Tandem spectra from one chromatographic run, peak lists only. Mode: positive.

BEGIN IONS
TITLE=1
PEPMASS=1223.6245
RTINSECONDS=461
111.0790 43
115.1388 34
137.1376 41
165.1395 39
177.1529 34
197.1952 39
201.1743 100
202.1811 39
212.1127 36
219.1965 43
237.2253 36
255.2349 90
273.1167 48
275.1197 34
275.2220 34
311.2507 39
377.3145 64
378.3057 38
385.2489 44
413.3069 61
427.3438 52
456.4056 38
469.3428 67
493.3835 34
581.5227 36
817.6555 38
818.6804 38
823.6694 36
831.6675 36
921.7338 56
922.7194 41
1219.0386 38
1219.1400 38
1220.0287 97
1221.0402 85
1222.0381 41
END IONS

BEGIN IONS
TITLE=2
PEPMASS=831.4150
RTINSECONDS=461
115.1452 4
121.1227 6
125.1339 4
133.0998 4
167.1640 5
173.2086 7
175.1879 9
177.1469 9
197.0612 4
199.1238 4
239.2294 5
251.1221 16
259.1864 6
269.1432 5
273.1089 7
298.8253 5
341.3424 4
346.1905 5
348.4139 7
349.2830 4
365.3999 4
373.3756 4
405.3444 11
406.3495 7
423.4760 4
424.3767 4
427.3335 100
428.3383 46
429.3526 10
445.3505 9
460.3869 5
487.4652 10
513.3957 10
545.5460 5
630.0128 5
828.2260 9
END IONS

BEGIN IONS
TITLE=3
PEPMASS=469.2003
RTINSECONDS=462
101.1210 11
105.0984 100
106.1005 18
123.1207 45
139.1586 13
167.1074 11
175.1271 18
177.2013 71
178.2061 23
183.2237 12
187.1479 24
201.2409 13
203.1495 11
221.2758 13
239.2065 15
241.2236 15
245.2358 11
257.2303 46
275.2530 31
343.3034 12
361.3189 16
362.3217 13
379.3455 53
380.3431 17
383.3431 11
385.3531 12
386.3550 11
397.3764 16
427.4684 76
428.4734 36
439.4397 30
440.4494 16
449.6607 30
451.6743 15
457.4644 30
466.7079 30
END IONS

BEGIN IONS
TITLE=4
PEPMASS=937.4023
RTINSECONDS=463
105.1017 33
157.1506 35
177.2025 100
271.3209 30
377.4338 59
378.4539 36
399.4742 33
420.8597 36
424.9438 32
476.9671 33
478.5103 38
483.1459 33
485.9959 30
491.5622 30
493.0816 40
513.5487 27
532.6022 30
578.6632 33
600.6857 30
615.7558 27
641.7776 33
715.8355 21
729.6343 30
736.3972 35
777.9052 27
794.7734 41
843.8751 33
935.2203 40
END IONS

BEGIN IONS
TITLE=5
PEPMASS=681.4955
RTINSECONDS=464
119.1599 9
133.1662 9
147.1387 9
155.1799 8
201.1904 8
227.2623 9
241.3013 11
243.2470 10
243.8087 8
337.3168 67
338.3257 9
349.3417 9
365.3658 100
366.3703 38
367.3699 11
427.4708 8
478.4869 9
479.4769 9
479.9753 9
494.5802 8
533.7285 13
535.6963 11
535.7328 12
608.8178 12
627.8524 17
627.9182 9
628.8639 8
645.8801 17
663.6929 20
663.7328 10
663.9037 31
664.8962 16
675.7866 9
679.8604 10
END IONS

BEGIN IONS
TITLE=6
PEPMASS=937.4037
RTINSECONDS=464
105.0998 29
111.1141 11
123.1201 12
129.1342 5
177.2015 100
178.2072 20
183.2147 7
201.2382 11
205.2074 5
295.3368 7
336.3325 5
377.4364 18
378.4376 9
384.4424 5
398.4854 6
417.4546 16
481.5826 5
513.5472 7
535.6914 5
535.7282 5
565.5599 6
568.4016 5
577.6656 26
578.6666 7
597.6426 11
599.6563 14
613.6453 7
619.6465 6
739.9910 6
766.8110 5
781.9573 6
797.8900 8
819.8684 7
919.9847 6
935.0660 5
935.1823 6
END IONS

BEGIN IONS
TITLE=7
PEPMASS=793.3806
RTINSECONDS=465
105.0647 34
111.0802 23
129.0932 19
130.0958 16
177.1453 100
178.1490 33
179.1559 34
183.1608 20
201.1783 22
215.1988 19
251.1209 15
275.0968 13
337.2054 25
365.2501 14
371.3308 13
378.3176 17
386.3584 17
441.3743 19
471.3842 22
499.7068 15
509.4729 19
523.4531 15
555.5635 15
573.5779 20
629.5438 25
671.5550 21
701.6562 14
702.6628 15
709.6205 13
725.6659 19
755.7413 14
756.7325 16
773.6479 13
773.7370 28
790.7901 30
791.7704 38
END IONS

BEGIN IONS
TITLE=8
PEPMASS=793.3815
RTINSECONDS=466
101.0585 2
105.0329 5
111.0428 4
129.0549 3
177.0903 9
178.0929 3
201.1070 2
215.1260 2
251.0444 3
329.1650 2
337.1155 2
341.2663 3
377.1904 3
378.1952 2
383.1620 2
387.2263 1
399.1823 2
401.2165 2
415.2275 5
417.1910 2
455.2235 2
471.2320 2
509.3079 2
545.2355 2
617.2866 3
629.3441 3
671.3320 3
672.3391 3
702.4443 4
773.4998 2
789.4309 3
790.4307 2
790.5306 5
791.4669 2
791.5403 2
793.3778 100
END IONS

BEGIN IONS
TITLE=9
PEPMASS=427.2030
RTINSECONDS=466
91.0562 2
95.0894 2
109.0982 3
135.1112 2
149.0995 2
149.1335 3
161.1261 2
163.1336 2
170.1058 2
175.0103 2
177.0255 2
197.1552 2
205.1231 3
223.1332 2
224.1322 2
246.2276 2
252.0487 4
253.0436 3
257.1337 2
273.0275 32
274.0336 2
278.0911 2
284.9964 3
292.0305 2
295.1816 2
307.2658 8
308.2646 6
309.2765 5
313.2988 2
357.3184 2
366.1551 3
424.2032 2
425.2924 3
425.3326 4
425.4105 3
427.2002 100
END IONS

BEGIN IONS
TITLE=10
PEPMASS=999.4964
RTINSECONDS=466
111.0444 7
125.1010 7
177.0862 15
183.1043 6
197.0966 7
221.1449 6
255.1571 11
318.1810 6
322.2473 6
337.1629 8
346.1255 7
353.2287 6
377.1949 6
378.1920 6
407.2301 7
423.3258 6
523.3568 9
524.3723 7
545.2343 9
546.2324 8
555.2873 7
591.3496 8
592.3521 14
593.4044 8
593.6898 7
599.2717 11
633.5164 7
677.3540 7
719.5221 7
902.9260 6
970.5178 7
978.5161 9
995.5400 9
996.5453 10
997.7245 10
999.4917 100
END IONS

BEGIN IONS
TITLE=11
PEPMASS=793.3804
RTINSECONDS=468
108.0803 12
111.0426 30
169.1245 19
177.0905 22
191.1056 13
197.1141 12
215.1256 34
338.1141 12
341.2658 40
378.1902 12
383.1671 19
384.1666 12
415.2274 19
450.2475 17
455.2227 15
471.2466 15
509.2807 16
555.3932 19
557.2903 16
558.3084 14
563.3614 14
577.3667 18
586.8116 13
596.7893 13
629.3465 12
669.3415 28
701.4488 26
702.4529 16
720.3685 15
755.4902 25
773.5084 27
774.4945 20
790.4255 14
790.5282 30
791.5275 45
793.3710 100
END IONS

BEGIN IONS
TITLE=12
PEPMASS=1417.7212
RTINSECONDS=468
129.0510 1
177.0899 3
178.0922 1
183.1003 2
201.1111 6
202.1137 2
255.1600 2
256.1623 1
273.1672 3
274.1732 1
293.1342 1
311.1525 1
377.1937 5
378.1991 2
383.2073 1
384.2119 1
401.2138 6
402.2162 3
403.2178 1
455.2626 1
456.2675 1
473.2754 1
474.2769 1
577.2988 1
578.2986 1
579.3046 1
601.3216 1
602.3121 1
801.4464 1
802.4224 1
1041.5170 1
1412.7539 5
1413.7622 9
1414.7611 10
1415.7661 4
1417.7124 100
END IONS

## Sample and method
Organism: Homo sapiens
Acquired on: maXis
Material: skin swab
Data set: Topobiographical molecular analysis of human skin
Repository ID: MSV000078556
